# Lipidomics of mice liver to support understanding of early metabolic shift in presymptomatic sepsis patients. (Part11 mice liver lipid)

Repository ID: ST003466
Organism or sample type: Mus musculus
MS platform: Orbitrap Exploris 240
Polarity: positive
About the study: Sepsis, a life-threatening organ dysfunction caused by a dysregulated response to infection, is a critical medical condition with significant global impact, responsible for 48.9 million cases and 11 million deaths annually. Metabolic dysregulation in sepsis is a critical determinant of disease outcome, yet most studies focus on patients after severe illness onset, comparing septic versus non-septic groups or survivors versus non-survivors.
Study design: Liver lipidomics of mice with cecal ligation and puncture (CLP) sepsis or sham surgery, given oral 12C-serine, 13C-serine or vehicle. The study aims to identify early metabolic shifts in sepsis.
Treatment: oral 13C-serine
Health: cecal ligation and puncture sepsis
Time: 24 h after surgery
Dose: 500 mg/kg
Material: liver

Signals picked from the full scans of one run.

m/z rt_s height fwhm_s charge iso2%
222.112 371 1.9e5 107 - -
468.390 372 1.7e5 30 - -
528.410 372 1.7e5 28 - -
228.105 373 1.8e5 28 - -
564.251 373 1.2e5 5 - -
239.149 373 1.3e5 5 - -
718.536 373 1.3e5 9 - -
626.216 375 7.2e5 6 1 40
582.473 375 5.4e5 6 1 22
790.561 375 2.1e5 8 - -
751.583 376 4.4e5 5 1 -
556.442 376 1.8e5 28 - -
685.186 377 7.5e5 6 - -
723.143 377 6.8e5 6 1 61
745.262 377 5.4e5 6 1 32
866.590 377 1.9e5 9 - -
758.278 377 1.7e5 4 - -
811.531 377 1.6e5 6 - -
662.496 377 1.3e5 7 - -
344.228 377 1.2e5 10 - -
744.261 377 7.0e5 7 - -
686.187 377 5.8e5 6 1 27
936.570 377 1.2e5 5 - -
595.137 378 6.9e5 7 1 36
707.168 378 3.7e5 7 1 48
902.519 378 2.8e5 6 1 -
935.513 378 2.5e5 6 - -
864.516 378 2.2e5 6 - -
840.623 378 1.5e5 5 - -
554.176 378 1.2e5 8 - -
726.530 379 1.1e6 5 1 26
866.523 379 7.7e5 7 1 19
890.576 379 5.2e5 6 1 -
938.531 379 4.0e5 5 1 -
410.762 379 2.7e5 6 - -
810.529 379 2.5e5 8 - -
889.527 379 1.8e5 6 - -
440.358 379 1.8e5 28 - -
724.515 379 1.8e5 5 - -
874.550 379 1.8e5 7 - -
866.228 379 1.7e5 6 - -
212.143 379 1.6e5 6 - -
475.741 379 1.6e5 5 - -
1002.499 379 1.6e5 7 - -
520.332 379 1.2e5 6 - -
750.507 379 9.6e5 6 1 -
740.548 379 4.6e5 6 1 -
872.540 379 4.6e5 6 1 -
681.471 379 3.5e5 6 1 -
762.562 379 2.6e5 5 - -
862.509 379 2.0e5 7 - -
258.098 379 1.9e5 29 - -
805.051 379 1.7e5 3 - -
762.820 379 1.6e5 8 - -
793.560 379 1.4e5 6 - -
914.198 379 1.2e5 5 - -
794.244 379 1.2e5 16 - -
820.526 380 8.8e5 6 1 28
836.200 380 5.8e5 5 1 50
996.479 380 2.5e5 6 - -
864.231 380 2.2e5 3 - -
966.528 380 1.8e5 7 - -
856.490 380 1.7e5 8 - -
739.523 380 1.2e5 5 - -
934.511 381 4.3e5 7 - -
411.264 381 1.5e5 5 - -
388.254 381 1.7e5 26 - -
924.498 381 1.6e5 3 - -
748.564 381 1.4e5 3 - -
499.314 381 1.2e5 12 - -
521.327 382 1.6e5 4 - -
918.482 382 1.4e5 6 - -
715.509 383 4.8e5 7 - -
1011.416 383 1.4e5 6 - -
450.431 384 2.1e5 7 1 -
856.584 385 1.7e5 8 1 -
786.905 385 1.3e5 3 - -
704.516 385 1.2e5 11 - -
626.216 386 4.0e5 9 - -
522.150 387 1.7e5 7 1 36
627.216 389 2.5e5 10 1 23
786.503 390 3.3e5 8 1 -
762.726 390 1.4e5 3 - -
761.275 391 1.4e5 5 - -
716.230 392 3.5e5 5 1 57
728.230 392 2.8e5 7 - -
563.074 392 2.2e5 7 1 -
758.276 392 6.0e5 6 1 44
760.490 392 1.4e5 7 - -
1030.431 392 1.4e5 5 - -
667.176 393 1.0e6 7 1 49
651.146 393 2.3e5 6 1 -
792.573 393 1.6e5 6 - -
685.186 394 5.1e5 7 - -
686.187 394 3.8e5 9 - -
687.185 394 3.0e5 7 - -
729.230 394 2.7e5 5 - -
803.919 394 1.2e5 7 - -
376.396 394 2.3e5 3 - -
368.425 394 1.7e5 3 - -
579.106 394 1.7e5 5 - -
794.513 394 1.5e5 4 - -
779.737 394 1.5e5 6 - -
742.561 395 8.6e5 6 1 -
798.529 395 5.4e5 5 1 -
801.541 395 2.2e5 5 - -
815.542 395 1.8e5 6 - -
892.540 395 1.5e5 17 - -
755.220 395 1.5e5 7 - -
396.332 395 1.5e5 24 - -
570.547 396 1.3e6 5 1 8
882.600 396 1.1e6 6 1 22
526.431 396 2.7e5 10 - -
840.506 396 2.0e5 5 - -
350.254 396 1.9e5 14 - -
245.100 396 1.7e5 3 - -
777.333 396 1.5e5 7 - -
834.587 396 8.0e5 12 - -
371.241 396 5.3e5 9 - -
757.485 396 4.4e5 7 1 -
816.586 396 3.5e5 6 1 -
776.561 396 3.3e5 6 1 -
722.512 396 2.1e5 5 - -
623.503 396 1.9e5 5 - -
496.420 396 1.5e5 27 - -
936.569 396 1.3e5 8 - -
606.472 396 1.2e5 5 - -
788.521 397 5.1e5 7 1 -
824.542 397 4.9e5 5 - -
814.538 397 3.6e5 9 - -
401.738 397 2.9e5 5 - -
236.168 397 2.7e5 7 - -
452.394 397 1.5e5 8 - -
224.956 397 1.5e5 7 - -
978.761 397 1.4e5 9 - -
780.509 397 1.4e5 6 - -
397.754 398 4.4e5 5 2 -
842.592 398 2.6e5 4 - -
391.754 398 2.3e5 3 2 -
701.527 398 2.0e5 5 - -
735.495 398 2.0e5 7 1 -
388.731 398 1.4e5 4 - -
768.554 398 8.8e5 7 - -
762.507 398 4.9e5 7 1 -
331.248 398 3.4e5 8 - -
819.574 398 2.5e5 4 - -
728.524 398 1.3e5 4 - -
226.891 398 1.2e5 7 - -
858.600 399 7.3e5 7 - -
820.583 399 3.9e5 2 - -
338.342 399 2.0e5 8 - -
502.293 399 1.5e5 3 - -
616.463 399 1.4e5 17 - -
715.510 400 8.3e5 9 - -
835.585 400 4.2e5 7 - -
214.918 400 3.6e5 30 - -
304.300 400 2.0e5 30 - -
962.531 411 1.1e6 4 1 -
990.525 411 9.4e5 5 - -
886.511 411 8.6e5 5 - -
487.740 411 7.6e5 2 - -
780.554 412 8.5e5 7 - -
864.622 412 7.6e5 3 - -
708.545 412 5.5e5 2 - -
512.415 413 2.0e5 18 - -
438.379 415 2.3e5 16 - -
829.506 415 1.8e5 3 - -
225.131 415 1.5e5 3 - -
222.112 416 2.7e5 18 - -
820.587 416 2.1e5 4 - -
440.358 416 1.6e5 9 - -
368.425 416 1.5e5 11 - -
790.538 417 2.9e5 9 - -
424.363 417 1.6e5 4 - -
984.527 417 4.2e5 10 - -
371.101 417 1.8e5 5 - -
832.502 418 8.8e5 9 1 -
556.441 418 2.0e5 5 - -
344.228 418 1.4e5 5 - -
435.770 419 3.9e5 11 2 -
760.629 419 3.5e5 8 - -
974.509 419 2.3e5 6 - -
208.143 419 2.0e5 3 - -
388.254 419 1.5e5 15 - -
916.536 419 9.3e5 9 1 -
912.524 419 4.4e5 5 - -
1016.541 419 3.7e5 7 1 -
939.543 419 3.5e5 7 - -
906.509 419 3.3e5 6 - -
851.559 419 3.2e5 6 2 -
985.530 419 3.0e5 8 - -
208.149 419 2.9e5 8 - -
891.639 419 2.8e5 7 - -
1052.514 419 2.6e5 8 - -
737.641 419 2.4e5 9 - -
350.254 419 2.2e5 18 - -
991.549 419 2.1e5 4 - -
875.494 419 2.0e5 9 - -
643.151 419 1.9e5 5 - -
514.395 419 1.3e5 9 - -
